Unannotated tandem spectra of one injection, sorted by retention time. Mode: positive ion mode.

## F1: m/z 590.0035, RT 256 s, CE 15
123.0115 | 328
131.9482 | 359
159.1152 | 343
174.9735 | 265
247.0196 | 320
247.0633 | 320
254.0760 | 328
259.1389 | 320
273.1237 | 328
294.9902 | 437
295.0557 | 289
352.1650 | 414
385.1211 | 273
391.1319 | 999
419.9875 | 320
420.0636 | 421
508.8746 | 281
539.7990 | 367

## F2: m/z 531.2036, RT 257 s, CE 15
107.0838 | 617
126.9682 | 574
144.9590 | 551
184.0585 | 999
193.0612 | 595
204.0513 | 617
234.0575 | 765
260.8943 | 553
328.0304 | 617
337.1406 | 574
343.1130 | 808
355.1695 | 723
356.1752 | 574
357.1975 | 935
459.0848 | 957
489.0359 | 595
497.0697 | 999
531.2034 | 786

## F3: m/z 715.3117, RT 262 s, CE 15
139.0092 | 151
171.0680 | 151
173.9634 | 179
193.1228 | 188
265.1223 | 450
269.1052 | 680
315.1290 | 142
369.1434 | 255
369.1522 | 999
370.1491 | 245
371.1621 | 206
427.1259 | 441
445.1307 | 178
445.1422 | 336
522.2509 | 168
539.2589 | 860
539.2745 | 182
545.3201 | 154

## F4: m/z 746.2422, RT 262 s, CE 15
147.0106 | 543
197.0822 | 579
203.1094 | 683
207.1092 | 579
241.8215 | 526
281.0798 | 631
299.1016 | 614
313.1342 | 859
356.0923 | 543
400.0784 | 999
424.2097 | 596
429.1829 | 543
437.1848 | 614
442.7584 | 754
499.5403 | 771
530.6771 | 631
560.0844 | 561
693.2320 | 561

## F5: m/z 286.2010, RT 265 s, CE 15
125.0957 | 183
132.9045 | 105
144.1016 | 189
148.9194 | 78
163.0101 | 122
174.9843 | 97
181.0640 | 83
185.0930 | 97
209.8710 | 128
213.1350 | 83
227.8859 | 199
228.1407 | 80
228.8884 | 114
245.0571 | 163
254.0441 | 92
270.1326 | 94
282.1290 | 80
286.2020 | 999

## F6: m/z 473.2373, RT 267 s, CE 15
120.0832 | 86
123.0557 | 999
124.0756 | 115
126.0524 | 125
138.0902 | 180
149.0209 | 84
166.0867 | 232
167.0943 | 82
169.0610 | 641
180.1023 | 979
181.1072 | 133
210.1495 | 82
243.9830 | 75
245.1612 | 79
305.1844 | 490
306.1886 | 235
363.2504 | 229
468.0304 | 91

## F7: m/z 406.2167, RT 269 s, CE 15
126.9722 | 101
130.0890 | 66
159.1147 | 73
163.0866 | 66
175.0160 | 59
178.0942 | 73
213.0537 | 182
214.0590 | 73
229.0922 | 58
231.1147 | 98
233.1127 | 138
233.1559 | 66
260.8081 | 75
295.1008 | 121
322.8102 | 68
327.1459 | 80
330.6791 | 63
406.2177 | 999

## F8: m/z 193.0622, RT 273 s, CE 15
105.0347 | 397
107.0868 | 474
113.9398 | 306
113.9636 | 456
120.0776 | 785
129.0667 | 821
133.1014 | 383
135.0915 | 584
135.1164 | 365
138.0639 | 566
149.1350 | 493
157.0993 | 362
164.0195 | 360
165.0708 | 999
166.0884 | 456
167.0733 | 401
175.1147 | 420
179.0862 | 347

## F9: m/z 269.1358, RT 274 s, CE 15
105.0679 | 919
128.9649 | 679
132.9011 | 606
132.9064 | 888
132.9264 | 480
133.0652 | 999
133.1039 | 679
151.9862 | 539
166.9347 | 480
167.8907 | 519
173.0615 | 579
179.8486 | 599
191.0747 | 919
191.9300 | 619
192.8638 | 659
201.1024 | 558
211.1245 | 619
217.0229 | 599

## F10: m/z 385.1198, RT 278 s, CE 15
147.1168 | 45
159.0802 | 45
197.1056 | 70
203.0697 | 61
211.1328 | 45
218.0485 | 85
239.1163 | 47
258.8565 | 46
283.1060 | 60
287.8516 | 47
299.0676 | 82
316.0606 | 71
319.0816 | 49
325.1276 | 60
327.1689 | 999
328.1646 | 47
328.1765 | 61
338.0533 | 49

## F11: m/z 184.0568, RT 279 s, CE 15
105.0035 | 999
138.0389 | 652
142.0671 | 482
157.0624 | 482
157.0987 | 896
157.9031 | 723
168.9298 | 517

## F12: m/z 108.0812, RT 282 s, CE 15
100.9569 | 999
108.0782 | 612

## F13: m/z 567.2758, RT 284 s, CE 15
201.1746 | 57
254.9456 | 41
280.1146 | 57
292.0833 | 53
305.3331 | 42
344.0407 | 45
358.2531 | 60
361.0007 | 40
373.2370 | 70
374.0969 | 53
391.2437 | 999
392.2362 | 69
392.2487 | 199
396.7969 | 40
428.4950 | 44
552.9272 | 49
567.2675 | 141
567.2795 | 94

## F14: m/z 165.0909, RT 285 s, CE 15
126.0333 | 729
134.0469 | 911
141.0683 | 693
153.0667 | 999
153.0709 | 321

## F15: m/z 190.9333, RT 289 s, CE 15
112.0151 | 351
113.0236 | 526
113.9536 | 504
114.9592 | 433
118.0680 | 548
120.9675 | 767
129.8471 | 329
132.9034 | 439
135.0435 | 811
136.8479 | 417
138.0642 | 999
142.0793 | 329
143.0868 | 439
147.1173 | 439
162.1135 | 614
174.1007 | 351
189.0602 | 745
189.0704 | 570

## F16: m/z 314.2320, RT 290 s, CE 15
104.0560 | 409
120.0836 | 636
132.9601 | 394
143.0872 | 696
160.1188 | 999
163.0275 | 394
169.0993 | 348
178.0563 | 530
181.0847 | 424
193.0482 | 409
198.0518 | 454
204.8354 | 560
213.8827 | 636
217.0526 | 424
223.0624 | 379
246.1720 | 484
264.7833 | 362
297.1579 | 757

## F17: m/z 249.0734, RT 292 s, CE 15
106.0319 | 67
107.0490 | 68
108.0511 | 89
111.0791 | 69
132.9040 | 677
149.9068 | 999
150.9162 | 245
151.9253 | 89
152.9145 | 89
154.8370 | 87
159.1181 | 73
167.9184 | 425
175.1146 | 73
178.1322 | 57
190.9358 | 160
191.9330 | 56
203.1087 | 158
230.9753 | 75

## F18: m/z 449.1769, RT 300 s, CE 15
115.0556 | 7
123.0449 | 13
147.0447 | 6
151.1021 | 7
161.0609 | 7
171.0441 | 14
172.0479 | 6
189.0544 | 52
190.0591 | 11
202.0896 | 6
274.1433 | 51
275.1452 | 9
277.1740 | 7
286.0998 | 6
286.1160 | 23
287.1209 | 9
287.1273 | 6
449.1772 | 999

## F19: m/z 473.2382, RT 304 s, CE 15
120.0821 | 57
123.0554 | 999
124.0595 | 118
124.0750 | 105
138.0909 | 142
166.0853 | 105
168.1035 | 43
169.0602 | 452
180.1021 | 757
181.1026 | 48
245.1626 | 177
245.1699 | 65
246.1662 | 77
305.1870 | 273
306.1885 | 83
411.2373 | 53

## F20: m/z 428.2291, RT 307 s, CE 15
123.0561 | 999
157.0819 | 390
180.0997 | 475
204.0137 | 378
212.0551 | 573
214.1382 | 536
220.1384 | 366
251.0952 | 682
252.1622 | 430
253.1397 | 512
260.1427 | 512
270.9535 | 378
324.9439 | 670
328.8024 | 475
334.7717 | 487
366.8038 | 573
367.1721 | 548
428.2318 | 743

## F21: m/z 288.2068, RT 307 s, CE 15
149.0769 | 640
159.1165 | 999
178.0909 | 484
178.9676 | 421
189.0884 | 500
189.1294 | 702
194.0937 | 718
202.1208 | 421
207.0928 | 406
209.8732 | 531
223.0656 | 421
227.8833 | 468
228.9398 | 421
229.1143 | 484
229.8733 | 718
230.0242 | 687
242.0629 | 436
242.0767 | 843

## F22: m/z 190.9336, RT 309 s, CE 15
102.9482 | 272
107.0496 | 327
113.9532 | 345
118.0589 | 454
118.0767 | 581
131.0853 | 999
131.9290 | 272
133.1023 | 308
136.0762 | 291
138.0645 | 454
152.9023 | 291
168.9373 | 509
172.0861 | 272
175.9215 | 345

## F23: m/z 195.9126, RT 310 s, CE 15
106.0649 | 586
108.0521 | 413
113.9629 | 999
116.9312 | 952
122.0575 | 500
135.0475 | 695
135.9782 | 304
152.0603 | 348
155.0801 | 934
155.0882 | 478
158.9364 | 456
167.0875 | 391
173.0602 | 391
178.0791 | 912

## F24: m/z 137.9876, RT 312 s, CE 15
107.1322 | 461
109.0724 | 487
115.0283 | 563
115.0511 | 999
116.8508 | 563
126.0770 | 692

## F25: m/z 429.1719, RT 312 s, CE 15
189.8866 | 378
210.0894 | 291
253.0331 | 323
253.1391 | 999
255.1540 | 401
257.0800 | 409
266.8723 | 323
283.2825 | 276
286.7853 | 276
323.0645 | 283
324.8634 | 276
349.2835 | 339
353.2828 | 299
362.9676 | 378
364.1603 | 362
385.1303 | 346
392.1808 | 291
416.4207 | 370

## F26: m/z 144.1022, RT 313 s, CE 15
115.0553 | 527
128.0604 | 999
144.0998 | 659

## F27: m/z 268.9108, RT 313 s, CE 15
132.9025 | 999
132.9939 | 500
148.0140 | 739
150.9103 | 619
159.8949 | 659
162.8768 | 979
183.0096 | 639
184.0421 | 619
188.1129 | 859
188.7830 | 519
194.0736 | 739
197.0926 | 639
198.0508 | 519
210.8821 | 939
233.8577 | 719
239.0697 | 460
242.1649 | 559
264.7970 | 979

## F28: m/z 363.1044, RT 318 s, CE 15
105.0707 | 881
113.0064 | 548
122.0653 | 431
128.0639 | 685
143.0157 | 626
189.0916 | 450
191.9784 | 447
195.1162 | 588
206.9932 | 490
222.9117 | 823
247.0937 | 999
274.0416 | 509
277.0667 | 920
279.0619 | 842
291.1231 | 509
321.1279 | 607
323.9919 | 509
349.1607 | 607

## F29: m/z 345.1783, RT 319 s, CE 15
104.0571 | 106
113.0616 | 154
137.1313 | 120
143.0588 | 174
147.0664 | 144
153.0253 | 123
169.0775 | 133
178.0856 | 133
191.0060 | 126
204.8349 | 120
209.8769 | 325
236.8060 | 188
241.2022 | 126
241.9379 | 109
253.3172 | 113
273.1642 | 175
273.1693 | 196
327.1705 | 999

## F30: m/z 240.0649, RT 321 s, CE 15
104.0153 | 500
111.0125 | 452
121.9811 | 928
123.0827 | 666
126.9718 | 619
129.0674 | 999
147.9981 | 547
151.0796 | 467
153.0274 | 523
159.0695 | 809
169.0645 | 928
170.0955 | 690
176.1475 | 714
187.0413 | 642
189.0243 | 547
205.0538 | 928
213.0773 | 547
227.1107 | 642

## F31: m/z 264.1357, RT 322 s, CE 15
107.0483 | 113
108.0581 | 48
123.0805 | 209
150.0694 | 106
151.0755 | 999
152.0785 | 77
175.0738 | 72
176.0820 | 40
189.0913 | 136
191.1071 | 40
203.1050 | 86

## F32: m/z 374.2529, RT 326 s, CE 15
105.0861 | 414
177.9941 | 305
179.9204 | 451
184.0644 | 500
186.0941 | 853
198.1197 | 500
199.0065 | 560
209.9833 | 573
231.0477 | 292
235.1056 | 366
243.0313 | 646
265.8070 | 792
270.8409 | 366
278.1963 | 500
301.1247 | 305
319.0636 | 999
319.1339 | 329
322.9870 | 305

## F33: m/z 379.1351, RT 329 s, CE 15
109.9900 | 227
150.0551 | 245
155.0006 | 341
185.0412 | 341
202.9805 | 289
205.0060 | 236
216.0722 | 341
216.0808 | 341
217.0840 | 315
217.8551 | 236
225.0954 | 297
231.0070 | 262
241.0668 | 245
257.0791 | 297
282.8047 | 227
337.0789 | 280
379.1319 | 999
379.1398 | 516

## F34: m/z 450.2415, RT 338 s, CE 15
112.9002 | 41
137.0577 | 54
203.0718 | 75
212.8452 | 41
218.1179 | 34
227.1432 | 40
274.1431 | 60
274.1828 | 37
275.1649 | 32
275.1711 | 40
276.1573 | 101
277.1399 | 55
277.1770 | 46
278.1761 | 52
283.9845 | 67
393.1451 | 30
435.2668 | 32
450.2427 | 999

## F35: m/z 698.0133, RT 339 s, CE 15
110.0700 | 486
149.8073 | 526
212.1165 | 734
232.1493 | 749
257.1408 | 394
276.0048 | 394
320.7517 | 434
328.0856 | 513
356.9016 | 683
409.0965 | 828
491.7749 | 789
503.1865 | 486
614.3375 | 526
656.5716 | 486
661.2307 | 539
669.2379 | 434
692.5101 | 999
698.0082 | 605

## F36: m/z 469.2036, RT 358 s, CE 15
166.0862 | 50
180.1020 | 77
194.0806 | 55
272.1522 | 70
285.1595 | 97
286.1628 | 46
293.1729 | 106
295.1888 | 47
344.1743 | 57
345.1811 | 999
346.1841 | 158

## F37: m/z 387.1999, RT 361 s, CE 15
105.0677 | 936
133.1027 | 539
147.1196 | 621
148.0734 | 590
155.0872 | 529
159.0821 | 448
169.0994 | 489
173.1314 | 448
178.0872 | 468
184.0749 | 478
202.0807 | 530
202.0865 | 999
203.0877 | 468
215.9732 | 499
221.0737 | 468
235.1148 | 529
350.8540 | 458
358.1021 | 499

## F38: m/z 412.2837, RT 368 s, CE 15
105.0721 | 103
119.0845 | 174
121.0301 | 110
143.0885 | 158
147.1167 | 117
157.9059 | 103
173.1347 | 199
217.0329 | 105
235.1321 | 311
237.1459 | 999
238.1496 | 172
239.1628 | 371
240.1626 | 222
253.1916 | 195
258.0663 | 105
320.2475 | 119
321.0665 | 144
398.3344 | 282

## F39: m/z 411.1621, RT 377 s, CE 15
105.0106 | 76
107.0847 | 47
119.0862 | 49
143.0845 | 55
145.1044 | 92
161.1308 | 44
182.0951 | 48
182.1089 | 47
197.0911 | 54
235.1300 | 999
236.1345 | 177
237.1465 | 317
269.1530 | 60
298.3341 | 57
312.0445 | 63
362.2047 | 44
369.2414 | 49
405.0337 | 51

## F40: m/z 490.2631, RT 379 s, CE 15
147.1142 | 45
169.1208 | 200
189.0183 | 66
210.0754 | 47
255.1573 | 175
314.2331 | 494
315.2318 | 60
317.1363 | 999
318.1409 | 72
320.1310 | 56
490.2626 | 770

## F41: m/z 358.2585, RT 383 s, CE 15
112.0765 | 304
116.0574 | 273
120.1298 | 261
132.0593 | 217
147.0510 | 267
159.1139 | 279
167.1103 | 254
174.0664 | 254
176.1048 | 310
203.0206 | 279
219.1985 | 403
225.0126 | 242
273.1263 | 230
274.1464 | 236
278.1764 | 478
279.1763 | 335
341.9242 | 298
358.2584 | 999

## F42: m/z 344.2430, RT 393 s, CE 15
109.0856 | 552
121.1014 | 865
136.0778 | 760
144.1026 | 657
146.0861 | 641
149.0957 | 626
151.1122 | 775
168.0643 | 671
168.0779 | 552
170.1023 | 552
171.1166 | 879
175.0756 | 626
195.1134 | 597
201.1180 | 999
211.0854 | 581
211.1490 | 850
235.0798 | 611
259.1073 | 760

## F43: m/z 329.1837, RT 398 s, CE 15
105.0703 | 59
107.0853 | 59
136.9171 | 85
137.9211 | 36
144.0031 | 55
145.0981 | 39
148.0750 | 38
154.0183 | 36
159.1175 | 46
190.0334 | 46
229.1974 | 36
250.0266 | 35
257.1600 | 45
263.9872 | 43
275.3060 | 38
291.0570 | 61
299.0560 | 55
329.1834 | 999

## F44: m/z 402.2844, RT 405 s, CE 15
117.0729 | 342
142.9794 | 333
143.0863 | 333
144.1508 | 333
159.1207 | 459
177.0556 | 369
177.1667 | 369
187.1462 | 333
190.1605 | 297
210.0500 | 396
210.1370 | 495
224.1048 | 333
247.0650 | 324
271.1708 | 297
333.2139 | 306
361.2524 | 369
384.2121 | 459
402.2837 | 999

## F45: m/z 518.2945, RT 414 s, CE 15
103.0548 | 144
112.0780 | 114
131.0496 | 328
162.1108 | 170
229.9305 | 87
342.2056 | 999
342.2613 | 90
343.1522 | 153
343.1606 | 91
343.1843 | 292
343.1920 | 404
343.2081 | 297
345.1670 | 468
345.2372 | 168
346.1707 | 166
454.0837 | 92
502.2632 | 94
518.2960 | 500

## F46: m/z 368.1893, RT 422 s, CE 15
105.0702 | 825
115.0575 | 999
120.0822 | 430
124.0793 | 430
129.0647 | 940
136.0591 | 407
140.9846 | 395
145.1024 | 976
149.0584 | 430
151.1096 | 676
151.1145 | 858
153.0692 | 395
159.1194 | 476
163.0736 | 511
170.0341 | 511
209.1176 | 674
212.0295 | 407
231.0785 | 418

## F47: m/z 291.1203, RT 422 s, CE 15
109.1004 | 518
124.1603 | 915
128.0645 | 506
131.0854 | 999
133.0648 | 633
133.1008 | 703
135.1162 | 619
144.0449 | 462
150.9723 | 436
154.0491 | 450
158.1065 | 436
159.1166 | 661
175.1437 | 506
177.1664 | 549
189.1637 | 591
191.0877 | 450
207.0710 | 619
231.1802 | 464

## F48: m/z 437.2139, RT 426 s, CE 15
144.0319 | 116
144.9784 | 112
145.0959 | 112
167.0879 | 208
174.1367 | 108
185.0948 | 132
215.1041 | 156
217.0361 | 168
235.9943 | 144
250.1582 | 204
258.0896 | 156
265.1782 | 248
279.0755 | 156
316.3939 | 240
325.1978 | 132
352.1445 | 116
405.1735 | 120
437.2122 | 999

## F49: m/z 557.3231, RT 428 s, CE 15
122.0279 | 102
130.0491 | 96
135.0801 | 50
203.1808 | 49
255.1043 | 51
344.1075 | 60
359.2257 | 75
364.0868 | 49
381.2593 | 54
383.2177 | 133
393.2067 | 52
424.2425 | 55
452.2491 | 49
473.1665 | 57
499.3362 | 48
540.4138 | 55
555.6695 | 66
557.3253 | 999

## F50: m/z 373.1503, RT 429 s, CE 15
104.0512 | 542
105.0697 | 999
119.0885 | 702
127.0482 | 542
134.1028 | 542
145.1051 | 965
152.0645 | 677
159.1167 | 711
161.0937 | 559
169.1036 | 593
173.0967 | 508
194.0813 | 542
206.0506 | 694
210.0848 | 491
215.9104 | 779
247.1665 | 711
337.2579 | 745
357.2076 | 542

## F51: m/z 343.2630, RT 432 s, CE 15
100.9755 | 480
105.0709 | 670
117.0730 | 379
121.0989 | 379
133.1019 | 472
135.1159 | 480
138.0364 | 480
172.0278 | 417
199.1700 | 404
207.0206 | 670
212.1059 | 392
212.1590 | 556
238.1145 | 442
283.1876 | 606
284.1969 | 999
297.1542 | 404
308.2070 | 430
343.2675 | 453

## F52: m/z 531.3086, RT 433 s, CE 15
147.1145 | 257
149.1349 | 376
158.9110 | 200
257.0636 | 176
270.1183 | 195
282.0904 | 195
298.1917 | 186
309.2031 | 462
355.1895 | 190
357.2418 | 543
359.2177 | 490
393.1030 | 276
409.2742 | 276
424.2593 | 214
426.2775 | 230
433.2018 | 252
521.5939 | 176
531.3032 | 999

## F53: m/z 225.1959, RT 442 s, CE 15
128.0628 | 372
134.0977 | 534
135.0459 | 999
143.0850 | 581
143.9005 | 859
170.0710 | 395
183.0791 | 372
186.1473 | 418
211.0567 | 506

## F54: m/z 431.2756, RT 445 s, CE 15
123.0403 | 523
139.0473 | 432
147.1155 | 318
151.0007 | 421
177.1279 | 500
181.0128 | 387
197.0960 | 671
205.1620 | 432
213.1256 | 557
235.0387 | 318
240.8018 | 432
275.8029 | 432
289.0761 | 307
298.2235 | 375
344.1161 | 307
390.0960 | 307
391.1375 | 580
431.2791 | 999

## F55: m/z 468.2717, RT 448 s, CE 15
107.0486 | 153
163.0024 | 206
168.0976 | 285
179.9215 | 238
233.8008 | 322
286.0631 | 180
293.2455 | 164
295.2231 | 201
346.0569 | 206
347.7046 | 513
354.0677 | 275
375.0387 | 169
377.2767 | 174
386.4409 | 248
389.2463 | 264
390.0873 | 211
418.1905 | 169
468.2735 | 999

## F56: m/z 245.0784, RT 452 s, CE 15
101.0131 | 660
117.0698 | 918
124.9139 | 606
131.8588 | 571
134.0099 | 624
144.8406 | 803
154.8313 | 642
158.0806 | 553
167.1685 | 660
183.2144 | 588
193.0606 | 624
204.1233 | 642
206.9995 | 624
211.0313 | 678
212.0829 | 999
216.1020 | 714
221.0253 | 963
236.8794 | 892

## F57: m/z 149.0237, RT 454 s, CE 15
106.0380 | 999
106.3559 | 633
111.9677 | 466
120.0787 | 487
145.7160 | 699

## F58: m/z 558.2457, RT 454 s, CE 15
121.1049 | 285
142.9411 | 581
255.2057 | 262
279.0500 | 321
334.0981 | 285
335.2058 | 285
340.8466 | 321
365.2231 | 274
381.1986 | 619
383.2627 | 583
383.7905 | 476
384.2218 | 452
385.2296 | 357
438.2990 | 999
439.3011 | 476
443.2047 | 274
515.2096 | 345
521.2001 | 321

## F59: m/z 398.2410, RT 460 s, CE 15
398.2410 | 999

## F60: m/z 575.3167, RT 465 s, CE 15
171.0645 | 337
218.8945 | 350
228.1286 | 325
254.2518 | 974
263.9464 | 999
295.1608 | 400
399.2192 | 624
417.2327 | 362
424.8471 | 400
447.2031 | 387
479.2239 | 674
513.7550 | 575
532.0677 | 487
532.2100 | 437
533.2380 | 612
534.2595 | 387
548.5755 | 362
560.8937 | 537

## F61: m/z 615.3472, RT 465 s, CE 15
126.9718 | 471
186.9151 | 679
363.2878 | 452
381.9438 | 528
411.1702 | 679
431.2318 | 584
440.3152 | 565
442.3307 | 565
443.2055 | 942
458.1615 | 754
468.1524 | 999
470.0724 | 547
473.2207 | 490
475.1486 | 528
504.6764 | 490
512.9910 | 490
534.2373 | 471
536.2902 | 716

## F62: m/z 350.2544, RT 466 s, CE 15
113.0420 | 345
115.0919 | 999
115.0974 | 247
116.0608 | 188
116.0932 | 209
133.1067 | 303
142.9999 | 207
145.1020 | 157
171.1185 | 178
189.0547 | 199
200.8397 | 167
236.1152 | 397
237.1573 | 199
245.1191 | 230
251.9374 | 167
286.7360 | 230
299.2345 | 209
350.2548 | 282

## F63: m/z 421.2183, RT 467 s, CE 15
107.0694 | 559
121.1062 | 629
123.1142 | 593
132.0575 | 660
140.0669 | 576
153.9926 | 965
194.8055 | 576
198.7662 | 999
247.0447 | 643
288.0934 | 626
291.0416 | 711
325.8211 | 626
328.0974 | 660
329.2129 | 593
344.4072 | 728
353.4208 | 677
377.7163 | 593
400.7401 | 660

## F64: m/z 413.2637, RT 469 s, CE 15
107.0842 | 571
157.1024 | 685
164.0280 | 855
169.0141 | 683
171.0061 | 565
209.0979 | 771
211.1475 | 485
233.0827 | 771
243.1727 | 999
270.1447 | 799
282.8662 | 571
284.0571 | 542
315.1598 | 799
327.1952 | 657
337.2415 | 542
353.2074 | 685
371.1857 | 542
413.2691 | 628

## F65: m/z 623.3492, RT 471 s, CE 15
218.9260 | 816
257.1539 | 549
265.1734 | 466
268.0251 | 333
328.0579 | 450
337.1020 | 350
339.7826 | 483
371.1571 | 433
414.0783 | 450
429.1086 | 433
471.8360 | 833
474.2887 | 766
525.2391 | 999
536.2145 | 999
544.9548 | 549
577.1359 | 400
597.9801 | 882
623.3516 | 350

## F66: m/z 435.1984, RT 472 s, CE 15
173.0641 | 505
190.9874 | 482
191.0527 | 494
209.0872 | 482
228.8610 | 740
237.9746 | 517
259.1491 | 576
259.1703 | 590
285.1506 | 999
299.0464 | 681
309.3183 | 494
322.1916 | 482
344.7538 | 470
350.2070 | 470
371.9902 | 588
398.4473 | 482
418.9980 | 611
435.2011 | 460

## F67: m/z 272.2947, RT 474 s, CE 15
108.0770 | 947
127.0558 | 815
132.9952 | 368
145.0999 | 999
148.0727 | 785
157.0692 | 920
159.0946 | 420
165.0720 | 447
170.9462 | 500
180.0833 | 578
180.1730 | 394
204.0974 | 526
236.0361 | 394
251.1513 | 394
258.1941 | 368

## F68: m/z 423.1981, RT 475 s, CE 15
423.1979 | 999

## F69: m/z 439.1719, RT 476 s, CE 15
103.0770 | 334
117.0684 | 237
140.0895 | 195
140.8183 | 200
146.0636 | 166
147.1166 | 146
173.1044 | 195
184.1391 | 355
220.9395 | 153
235.9040 | 188
249.8363 | 160
257.9148 | 160
272.2069 | 202
333.0526 | 237
393.1667 | 146
400.2926 | 195
430.0675 | 153
439.1674 | 999

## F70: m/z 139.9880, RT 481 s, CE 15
101.7774 | 269
127.0103 | 999
133.7754 | 288

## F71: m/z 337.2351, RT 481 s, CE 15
113.9841 | 98
127.0346 | 92
132.0894 | 81
165.1607 | 139
179.0657 | 98
181.0571 | 554
186.2232 | 104
267.1392 | 127
279.1410 | 139
291.2298 | 248
321.2561 | 110
327.0972 | 133
332.7175 | 104
334.8037 | 81
337.2363 | 999

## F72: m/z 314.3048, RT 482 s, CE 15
100.0747 | 285
104.9282 | 306
129.0687 | 530
133.1089 | 347
144.0795 | 571
158.0744 | 489
165.9692 | 326
172.8618 | 999
179.0844 | 510
192.0663 | 425
207.0717 | 489
210.1892 | 285
212.0572 | 326
232.0657 | 306
252.0858 | 510
295.1042 | 326

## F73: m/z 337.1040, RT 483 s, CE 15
132.1497 | 215
158.1530 | 138
167.0959 | 148
200.9720 | 169
229.0858 | 143
239.9162 | 169
252.1434 | 143
260.2756 | 297
279.9002 | 220
280.1188 | 159
282.1524 | 189
287.8028 | 205
290.1382 | 169
293.9774 | 133
297.1089 | 138
302.2377 | 159
310.7985 | 189
337.1057 | 999

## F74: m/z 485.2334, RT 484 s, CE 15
166.0618 | 704
174.1815 | 461
183.1196 | 307
208.0226 | 525
208.9421 | 359
223.2354 | 282
273.2462 | 359
312.8129 | 371
325.9277 | 371
339.0580 | 333
350.2030 | 628
358.1037 | 295
402.7819 | 282
424.9816 | 307
445.2048 | 371
457.2155 | 320
483.6692 | 320
485.2309 | 999

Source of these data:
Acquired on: Waters SYNAPT G2-S
